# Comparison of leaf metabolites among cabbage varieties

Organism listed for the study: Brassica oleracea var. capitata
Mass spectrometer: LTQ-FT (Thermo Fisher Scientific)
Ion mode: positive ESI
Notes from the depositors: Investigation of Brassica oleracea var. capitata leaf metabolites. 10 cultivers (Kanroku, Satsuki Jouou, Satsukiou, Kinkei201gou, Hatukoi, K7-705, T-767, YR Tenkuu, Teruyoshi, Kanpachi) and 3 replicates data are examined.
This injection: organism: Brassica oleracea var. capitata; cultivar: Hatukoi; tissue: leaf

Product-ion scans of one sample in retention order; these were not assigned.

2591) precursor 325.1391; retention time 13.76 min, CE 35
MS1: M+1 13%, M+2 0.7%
vs (60-100%)	146.105 / 308.019
m (5-25%)	307.164
w (0-5%)	268.188

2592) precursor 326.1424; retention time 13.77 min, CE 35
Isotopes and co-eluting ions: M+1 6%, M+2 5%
vs (60-100%)	308.934 / 147.143
s (25-60%)	146.083 / 308.183
m (5-25%)	282.080 / 269.169 / 270.291 / 307.354

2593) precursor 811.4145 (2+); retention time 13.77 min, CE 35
vs (60-100%)	736.596
s (25-60%)	680.096
m (5-25%)	788.116 / 737.447 / 1164.573 / 722.688 / 1165.603 / 666.094 / 681.078 / 1065.533 / 1221.566 / 793.036 / 793.887 / 1222.662
w (0-5%)	801.769 / 727.793 / 788.931 / 1066.485

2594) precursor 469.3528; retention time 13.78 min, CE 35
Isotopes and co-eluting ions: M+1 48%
vs (60-100%)	451.094
s (25-60%)	307.088 / 460.011 / 428.349 / 457.950 / 410.189
m (5-25%)	439.086 / 261.190 / 334.914 / 289.013 / 433.097 / 441.082 / 422.979 / 378.890 / 446.874 / 423.947 / 384.143 / 337.120

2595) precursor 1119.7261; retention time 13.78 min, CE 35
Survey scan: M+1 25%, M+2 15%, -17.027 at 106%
vs (60-100%)	1090.576
s (25-60%)	1102.599 / 946.866
m (5-25%)	962.541

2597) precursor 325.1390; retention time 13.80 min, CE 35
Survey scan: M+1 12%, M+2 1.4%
vs (60-100%)	146.067 / 307.974
m (5-25%)	307.017 / 268.207 / 269.292

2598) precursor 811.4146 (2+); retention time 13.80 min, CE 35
vs (60-100%)	736.651
s (25-60%)	680.598 / 737.332
m (5-25%)	679.886 / 788.521 / 1165.599 / 666.091 / 1164.541 / 722.730 / 737.991 / 801.902 / 793.340 / 1065.610 / 1222.611 / 787.879
w (0-5%)	1066.458 / 794.054 / 1166.593

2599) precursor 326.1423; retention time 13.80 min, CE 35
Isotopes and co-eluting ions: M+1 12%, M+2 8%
vs (60-100%)	269.211
s (25-60%)	270.150 / 282.108 / 147.158 / 268.236
m (5-25%)	146.178 / 309.222

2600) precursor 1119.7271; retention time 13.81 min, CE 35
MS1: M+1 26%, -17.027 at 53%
vs (60-100%)	1089.773 / 711.874 / 904.511 / 992.578 / 633.385 / 1079.082 / 490.277
s (25-60%)	1007.835 / 596.075

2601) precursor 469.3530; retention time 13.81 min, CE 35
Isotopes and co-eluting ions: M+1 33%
vs (60-100%)	307.237 / 424.306 / 451.158 / 404.829 / 334.892
s (25-60%)	412.949 / 428.133 / 321.095 / 408.701 / 423.145
m (5-25%)	285.151 / 181.019 / 188.050 / 336.892 / 356.154 / 388.947 / 261.160 / 443.288

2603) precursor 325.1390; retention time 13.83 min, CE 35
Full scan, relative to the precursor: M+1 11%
vs (60-100%)	146.090 / 307.979
s (25-60%)	268.192
m (5-25%)	307.327 / 269.200 / 306.720

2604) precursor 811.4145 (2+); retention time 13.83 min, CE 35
vs (60-100%)	736.619
s (25-60%)	680.177
m (5-25%)	788.191 / 737.452 / 1164.531 / 722.680 / 1165.564 / 666.100 / 681.021 / 793.283 / 1065.500 / 1166.594 / 1221.568 / 801.686 / 793.944 / 1066.429
w (0-5%)	727.736

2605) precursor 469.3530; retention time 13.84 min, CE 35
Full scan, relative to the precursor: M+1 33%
vs (60-100%)	335.125 / 306.977 / 450.907 / 261.039 / 447.148 / 321.029
s (25-60%)	289.340 / 412.822 / 442.389 / 340.325 / 452.009 / 406.936
m (5-25%)	377.255 / 276.972 / 350.369 / 316.947 / 380.466 / 289.956

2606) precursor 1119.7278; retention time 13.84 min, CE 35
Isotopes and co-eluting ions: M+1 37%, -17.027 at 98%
vs (60-100%)	1101.321
s (25-60%)	602.130

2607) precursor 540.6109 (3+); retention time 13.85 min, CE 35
vs (60-100%)	736.313
s (25-60%)	522.214 / 379.116 / 472.172
m (5-25%)	412.957 / 310.278 / 296.173 / 410.279 / 523.386 / 679.964 / 494.459 / 496.327 / 443.153 / 411.087 / 466.137 / 950.897
w (0-5%)	363.417 / 315.071

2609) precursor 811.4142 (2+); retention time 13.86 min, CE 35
vs (60-100%)	736.564
s (25-60%)	680.075
m (5-25%)	788.125 / 737.393 / 1164.530 / 722.600 / 666.134 / 1165.557 / 680.975 / 1065.492 / 1221.517 / 793.099 / 801.679
w (0-5%)	727.727 / 1066.531 / 1222.548

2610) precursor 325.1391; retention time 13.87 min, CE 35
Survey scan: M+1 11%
vs (60-100%)	268.215
s (25-60%)	269.186 / 146.177
m (5-25%)	307.798 / 306.946

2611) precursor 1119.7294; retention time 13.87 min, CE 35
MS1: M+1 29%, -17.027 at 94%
vs (60-100%)	810.425
m (5-25%)	895.330

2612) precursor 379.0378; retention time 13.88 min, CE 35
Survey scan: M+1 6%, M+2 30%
vs (60-100%)	310.959
s (25-60%)	309.963

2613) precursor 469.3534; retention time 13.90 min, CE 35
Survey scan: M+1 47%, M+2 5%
vs (60-100%)	306.949 / 451.240 / 335.045
s (25-60%)	261.005 / 400.654 / 314.173
m (5-25%)	393.861 / 380.355 / 353.813 / 322.033 / 289.112 / 410.309 / 459.679 / 422.881 / 425.148 / 321.161 / 452.152 / 393.215

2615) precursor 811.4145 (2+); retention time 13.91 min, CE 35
vs (60-100%)	736.599
s (25-60%)	680.112
m (5-25%)	737.451 / 788.214 / 1164.501 / 666.104 / 1165.539 / 723.175 / 680.963 / 793.652 / 1221.624 / 1066.536 / 801.687 / 1065.443 / 1222.547
w (0-5%)	722.319

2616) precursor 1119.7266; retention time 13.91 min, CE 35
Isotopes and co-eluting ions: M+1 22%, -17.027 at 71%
vs (60-100%)	611.034
s (25-60%)	581.413 / 987.789 / 1083.279 / 476.434
m (5-25%)	818.037

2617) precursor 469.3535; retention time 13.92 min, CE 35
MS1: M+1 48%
vs (60-100%)	451.168 / 335.193
s (25-60%)	460.530 / 459.682 / 452.221 / 440.941 / 397.994 / 425.248 / 278.199
m (5-25%)	340.131 / 353.248 / 350.267 / 457.680 / 372.269 / 445.306 / 405.160 / 306.888 / 337.248

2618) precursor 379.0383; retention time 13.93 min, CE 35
vs (60-100%)	310.976
s (25-60%)	309.976

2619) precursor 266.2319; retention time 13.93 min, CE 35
vs (60-100%)	238.025 / 202.011
s (25-60%)	249.141 / 248.099 / 251.022
m (5-25%)	165.992 / 174.062 / 203.086 / 145.096 / 167.097 / 238.967
w (0-5%)	175.028 / 191.923 / 250.154

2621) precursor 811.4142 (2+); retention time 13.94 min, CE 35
vs (60-100%)	736.744
s (25-60%)	680.474 / 737.461
m (5-25%)	1165.503 / 788.764 / 666.130 / 722.825 / 679.751 / 1066.505 / 793.781 / 1222.557 / 1164.496 / 788.082 / 1166.561 / 666.855 / 728.094 / 995.451 / 1065.417

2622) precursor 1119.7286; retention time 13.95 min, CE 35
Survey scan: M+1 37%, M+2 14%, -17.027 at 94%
vs (60-100%)	987.374
s (25-60%)	711.678 / 712.503
m (5-25%)	345.065

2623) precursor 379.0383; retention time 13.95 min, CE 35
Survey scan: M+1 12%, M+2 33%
vs (60-100%)	310.941
s (25-60%)	310.000

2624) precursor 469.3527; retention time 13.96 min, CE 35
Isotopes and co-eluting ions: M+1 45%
vs (60-100%)	335.156 / 426.282 / 433.135 / 451.267 / 289.225
s (25-60%)	322.168 / 455.896 / 320.240 / 302.976 / 388.968 / 422.746 / 441.017 / 305.264
m (5-25%)	288.118 / 237.048 / 273.207 / 367.251 / 425.265

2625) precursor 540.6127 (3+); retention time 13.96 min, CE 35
vs (60-100%)	736.758 / 630.368 / 509.903
s (25-60%)	523.070 / 399.271 / 333.884 / 412.528 / 231.289 / 465.288
m (5-25%)	538.579 / 336.082 / 239.911 / 966.761 / 296.276 / 501.270 / 411.188 / 522.269 / 495.965

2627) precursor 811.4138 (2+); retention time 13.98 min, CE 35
vs (60-100%)	736.749
s (25-60%)	680.159
m (5-25%)	737.521 / 1165.608 / 680.999 / 788.190 / 666.262 / 1164.598 / 722.810 / 1222.455 / 1066.472 / 1065.413
w (0-5%)	794.092 / 793.398 / 788.810 / 728.095 / 1166.598

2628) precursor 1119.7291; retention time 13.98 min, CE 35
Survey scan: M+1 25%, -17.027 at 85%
vs (60-100%)	987.429
m (5-25%)	887.959 / 324.282

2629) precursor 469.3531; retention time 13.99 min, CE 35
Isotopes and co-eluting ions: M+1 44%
vs (60-100%)	451.077
s (25-60%)	459.873
m (5-25%)	344.252 / 348.166 / 231.041 / 307.096 / 425.253 / 460.514 / 218.016 / 297.315 / 389.238 / 212.193 / 308.187 / 441.125 / 282.257 / 306.043 / 286.796 / 266.051

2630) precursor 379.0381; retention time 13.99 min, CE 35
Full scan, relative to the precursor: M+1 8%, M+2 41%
vs (60-100%)	310.999
s (25-60%)	309.978

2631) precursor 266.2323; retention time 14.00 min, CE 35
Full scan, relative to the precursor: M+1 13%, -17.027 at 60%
vs (60-100%)	237.904
s (25-60%)	202.091 / 249.081
m (5-25%)	251.028 / 248.010 / 221.992 / 250.093 / 166.121 / 223.007
w (0-5%)	220.169 / 167.159 / 239.163

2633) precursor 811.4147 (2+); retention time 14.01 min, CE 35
vs (60-100%)	736.790
s (25-60%)	680.174 / 788.555 / 737.566
m (5-25%)	681.001 / 1165.509 / 722.842 / 793.667 / 666.195 / 1164.592 / 1066.521 / 1222.552 / 1166.538 / 1065.546 / 1221.629 / 727.970 / 723.489
w (0-5%)	802.076

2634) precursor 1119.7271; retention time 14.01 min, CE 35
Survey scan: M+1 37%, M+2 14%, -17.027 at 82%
vs (60-100%)	986.572 / 644.417
s (25-60%)	987.392 / 582.325 / 738.450 / 788.067 / 1101.746 / 930.938
m (5-25%)	1047.787 / 685.519 / 776.311 / 609.651 / 665.224

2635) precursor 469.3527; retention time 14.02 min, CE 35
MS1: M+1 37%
vs (60-100%)	450.935
s (25-60%)	297.067 / 368.378
m (5-25%)	424.244 / 460.889 / 354.703 / 167.076 / 290.115 / 348.858 / 442.323 / 403.270 / 412.460 / 313.115 / 231.104 / 251.065 / 289.218 / 290.985 / 308.056

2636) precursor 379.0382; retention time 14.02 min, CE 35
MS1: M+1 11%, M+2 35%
vs (60-100%)	310.927
s (25-60%)	309.918

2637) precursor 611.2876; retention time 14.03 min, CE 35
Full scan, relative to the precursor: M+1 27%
vs (60-100%)	449.206 / 398.264
s (25-60%)	397.296 / 448.179 / 578.224
m (5-25%)	450.175 / 399.294 / 437.116 / 366.237 / 195.124 / 579.191 / 369.194 / 436.132 / 236.137 / 196.206 / 368.235
w (0-5%)	237.194 / 365.181

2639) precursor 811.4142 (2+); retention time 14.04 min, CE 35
vs (60-100%)	736.614
s (25-60%)	680.098
m (5-25%)	788.134 / 1164.529 / 737.391 / 666.131 / 723.079 / 1165.554 / 680.978 / 1221.559 / 1065.517 / 1222.584 / 788.956 / 722.371
w (0-5%)	793.940 / 801.723 / 728.374 / 793.156

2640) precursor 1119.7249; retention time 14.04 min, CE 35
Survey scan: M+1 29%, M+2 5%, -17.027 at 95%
vs (60-100%)	987.197
s (25-60%)	728.158
m (5-25%)	1018.622 / 754.599 / 773.211 / 885.437 / 1100.971 / 606.128 / 691.404

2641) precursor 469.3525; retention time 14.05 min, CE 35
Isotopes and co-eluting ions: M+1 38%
vs (60-100%)	450.986
m (5-25%)	341.048 / 442.132 / 460.171 / 373.221 / 353.956 / 362.054 / 354.782 / 453.955 / 249.132 / 318.709 / 423.271 / 424.030 / 447.395 / 357.173 / 350.228 / 348.265 / 244.082

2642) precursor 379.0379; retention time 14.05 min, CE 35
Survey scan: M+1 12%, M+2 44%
vs (60-100%)	310.947
s (25-60%)	309.976

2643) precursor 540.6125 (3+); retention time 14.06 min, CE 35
vs (60-100%)	736.424 / 491.373
s (25-60%)	379.088 / 490.427 / 455.985 / 522.165 / 609.331 / 523.228 / 508.082
m (5-25%)	495.421 / 919.709 / 471.272 / 505.597 / 994.785 / 223.062 / 310.078 / 465.427 / 808.214

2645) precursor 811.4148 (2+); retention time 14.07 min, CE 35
vs (60-100%)	736.974
s (25-60%)	680.603 / 736.337
m (5-25%)	679.770 / 788.130 / 666.090 / 1165.550 / 1164.488 / 722.630 / 723.520 / 789.018 / 793.058 / 727.718 / 1066.473 / 1065.552 / 1221.555 / 1222.686 / 1166.582

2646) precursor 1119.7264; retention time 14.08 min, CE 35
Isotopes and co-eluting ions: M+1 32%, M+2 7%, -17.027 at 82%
vs (60-100%)	987.345
s (25-60%)	571.855 / 1018.487 / 828.732 / 986.545 / 540.314
m (5-25%)	889.483 / 1057.385 / 702.608 / 643.000 / 957.753 / 737.064 / 477.265 / 712.194 / 755.491

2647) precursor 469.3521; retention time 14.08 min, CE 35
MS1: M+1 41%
vs (60-100%)	451.296 / 412.351
s (25-60%)	341.052 / 311.260 / 147.900 / 340.146 / 394.853
m (5-25%)	425.302 / 373.198 / 379.197 / 218.145 / 354.207 / 298.912 / 380.992 / 445.801 / 149.153 / 231.237 / 394.033

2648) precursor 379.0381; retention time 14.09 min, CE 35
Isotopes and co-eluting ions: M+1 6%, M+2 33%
vs (60-100%)	310.944
s (25-60%)	310.073

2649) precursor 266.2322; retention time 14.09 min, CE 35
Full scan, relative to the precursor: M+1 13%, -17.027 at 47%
vs (60-100%)	237.975
s (25-60%)	202.073
m (5-25%)	251.126 / 249.161 / 166.053 / 248.166 / 225.160 / 239.117 / 167.107 / 250.078
w (0-5%)	220.173 / 174.089

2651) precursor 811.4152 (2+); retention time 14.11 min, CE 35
vs (60-100%)	736.684
s (25-60%)	680.448
m (5-25%)	737.449 / 788.509 / 1165.561 / 679.800 / 666.098 / 722.739 / 1164.542 / 794.095 / 1066.527 / 793.239 / 1222.589 / 1166.641 / 1065.427
w (0-5%)	728.140

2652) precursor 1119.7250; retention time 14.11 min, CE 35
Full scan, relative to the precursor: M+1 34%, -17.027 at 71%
vs (60-100%)	987.378
s (25-60%)	1082.876 / 916.224
m (5-25%)	969.583 / 625.131 / 904.171
w (0-5%)	563.978 / 1029.521

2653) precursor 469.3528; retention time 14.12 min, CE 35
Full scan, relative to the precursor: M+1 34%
vs (60-100%)	450.669 / 433.242 / 458.437 / 235.246 / 423.991
s (25-60%)	158.826 / 451.309 / 213.131 / 403.450 / 346.093 / 459.723 / 308.101 / 425.060 / 454.199 / 305.294
m (5-25%)	287.288 / 324.235 / 405.230

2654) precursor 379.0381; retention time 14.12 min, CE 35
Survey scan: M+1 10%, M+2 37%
vs (60-100%)	311.012
s (25-60%)	310.147

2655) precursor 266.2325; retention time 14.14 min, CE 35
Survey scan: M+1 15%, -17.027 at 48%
vs (60-100%)	238.006 / 202.111
m (5-25%)	248.294 / 251.010 / 222.924 / 249.041 / 238.994 / 250.212 / 192.082 / 220.281
w (0-5%)	224.941 / 173.975

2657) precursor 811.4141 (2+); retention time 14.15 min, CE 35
vs (60-100%)	736.996
s (25-60%)	680.179 / 736.270
m (5-25%)	788.556 / 1165.532 / 680.972 / 1164.494 / 722.716 / 666.440 / 793.583 / 1066.467 / 1222.629 / 1065.473
w (0-5%)	1221.713 / 801.978 / 665.830 / 1166.526 / 787.879

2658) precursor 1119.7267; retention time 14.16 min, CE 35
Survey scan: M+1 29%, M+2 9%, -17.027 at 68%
vs (60-100%)	987.420
s (25-60%)	644.246 / 600.583 / 691.621
m (5-25%)	772.935 / 1031.363 / 887.530 / 754.389 / 969.334 / 1101.282 / 563.237 / 962.406 / 608.067

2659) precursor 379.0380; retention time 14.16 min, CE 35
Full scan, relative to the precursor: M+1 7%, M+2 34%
vs (60-100%)	310.919
s (25-60%)	309.932

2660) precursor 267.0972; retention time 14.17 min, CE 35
vs (60-100%)	249.191
s (25-60%)	239.064 / 250.964 / 240.050
m (5-25%)	221.112 / 203.019 / 226.048 / 248.013 / 204.123 / 153.104 / 252.052 / 258.192 / 237.169 / 195.171 / 225.282 / 208.073 / 121.078
w (0-5%)	190.899

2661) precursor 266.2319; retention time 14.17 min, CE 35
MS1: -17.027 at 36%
vs (60-100%)	237.964
s (25-60%)	202.079
m (5-25%)	251.066 / 248.152 / 249.175 / 174.111 / 166.077 / 250.183 / 257.113 / 222.999 / 203.093
w (0-5%)	238.911

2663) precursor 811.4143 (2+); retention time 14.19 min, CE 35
vs (60-100%)	736.658
s (25-60%)	680.148
m (5-25%)	737.444 / 788.185 / 666.148 / 680.970 / 1164.561 / 1165.532 / 723.015 / 1222.596 / 1065.485 / 793.917 / 1066.421 / 722.310 / 1221.599
w (0-5%)	789.028 / 801.777 / 1166.504

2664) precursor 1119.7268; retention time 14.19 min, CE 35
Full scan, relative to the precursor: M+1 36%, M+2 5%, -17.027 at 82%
vs (60-100%)	987.490 / 739.483 / 1018.488
s (25-60%)	1065.659 / 644.458 / 583.076 / 887.500 / 344.296
m (5-25%)	773.640 / 558.219 / 916.011 / 659.133 / 754.592 / 608.524 / 969.390 / 345.259 / 1083.728

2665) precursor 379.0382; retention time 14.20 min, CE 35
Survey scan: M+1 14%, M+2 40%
vs (60-100%)	310.924
s (25-60%)	309.974

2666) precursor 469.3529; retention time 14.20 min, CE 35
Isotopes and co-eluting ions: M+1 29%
vs (60-100%)	451.061 / 437.370
s (25-60%)	460.423 / 425.422 / 239.280 / 307.220
m (5-25%)	286.708 / 365.831 / 397.351 / 352.138 / 423.208 / 231.141 / 297.151 / 327.829 / 212.234 / 371.452 / 158.932 / 427.017

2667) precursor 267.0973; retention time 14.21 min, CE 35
vs (60-100%)	249.115 / 239.051 / 251.013
s (25-60%)	240.121 / 177.143 / 203.108 / 221.202 / 207.075
m (5-25%)	226.004 / 223.025 / 252.006 / 204.243 / 137.142 / 225.195 / 151.182 / 167.112 / 231.229 / 153.184

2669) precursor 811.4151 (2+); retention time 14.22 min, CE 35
vs (60-100%)	736.994
s (25-60%)	680.177
m (5-25%)	788.500 / 1165.507 / 736.328 / 722.736 / 680.948 / 1222.556 / 1164.503 / 666.182 / 793.645 / 737.905 / 1066.507 / 1166.481
w (0-5%)	728.045 / 1065.540 / 666.842 / 681.557

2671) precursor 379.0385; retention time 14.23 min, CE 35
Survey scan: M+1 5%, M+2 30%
vs (60-100%)	310.941
s (25-60%)	309.999

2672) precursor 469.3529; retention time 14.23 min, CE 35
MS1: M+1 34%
vs (60-100%)	454.810
s (25-60%)	288.171 / 452.166 / 460.302 / 451.197 / 456.703 / 404.974
m (5-25%)	440.990 / 265.125 / 319.980 / 365.141 / 224.009 / 301.291 / 244.047 / 283.912 / 352.359 / 377.175 / 430.086

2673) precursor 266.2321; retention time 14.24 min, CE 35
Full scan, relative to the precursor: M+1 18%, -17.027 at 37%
vs (60-100%)	237.943 / 202.014
m (5-25%)	248.113 / 251.066 / 203.119 / 249.169 / 161.152 / 174.112 / 221.997 / 166.166
w (0-5%)	239.137 / 236.128 / 250.171 / 175.194

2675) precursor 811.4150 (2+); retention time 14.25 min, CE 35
vs (60-100%)	736.986 / 736.365
s (25-60%)	680.551 / 679.784
m (5-25%)	1164.517 / 666.140 / 1165.559 / 722.667 / 788.544 / 787.862 / 728.274 / 801.774 / 1065.451 / 1221.552 / 793.243 / 1222.687 / 793.985 / 1066.439

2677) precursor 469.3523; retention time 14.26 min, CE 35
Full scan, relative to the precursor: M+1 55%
vs (60-100%)	461.002 / 334.740 / 389.889 / 405.007 / 457.743 / 373.045 / 433.291 / 369.228 / 323.286
s (25-60%)	452.381 / 248.078 / 354.279 / 237.059 / 394.073 / 329.060 / 462.152 / 357.024 / 386.038

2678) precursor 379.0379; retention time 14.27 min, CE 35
vs (60-100%)	310.972
s (25-60%)	310.054

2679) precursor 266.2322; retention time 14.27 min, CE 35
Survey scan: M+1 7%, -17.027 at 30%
vs (60-100%)	238.020
s (25-60%)	202.076
m (5-25%)	251.148 / 161.195 / 249.052 / 248.241 / 166.006 / 250.218 / 238.994 / 220.087 / 218.036 / 195.009
w (0-5%)	192.225 / 167.141

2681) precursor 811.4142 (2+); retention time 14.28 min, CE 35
vs (60-100%)	736.645
s (25-60%)	680.150
m (5-25%)	737.466 / 1164.512 / 1165.508 / 722.646 / 788.528 / 681.129 / 787.811 / 1065.492 / 666.617 / 793.222 / 1221.587 / 665.873 / 802.073
w (0-5%)	1222.615 / 1166.572 / 1066.515
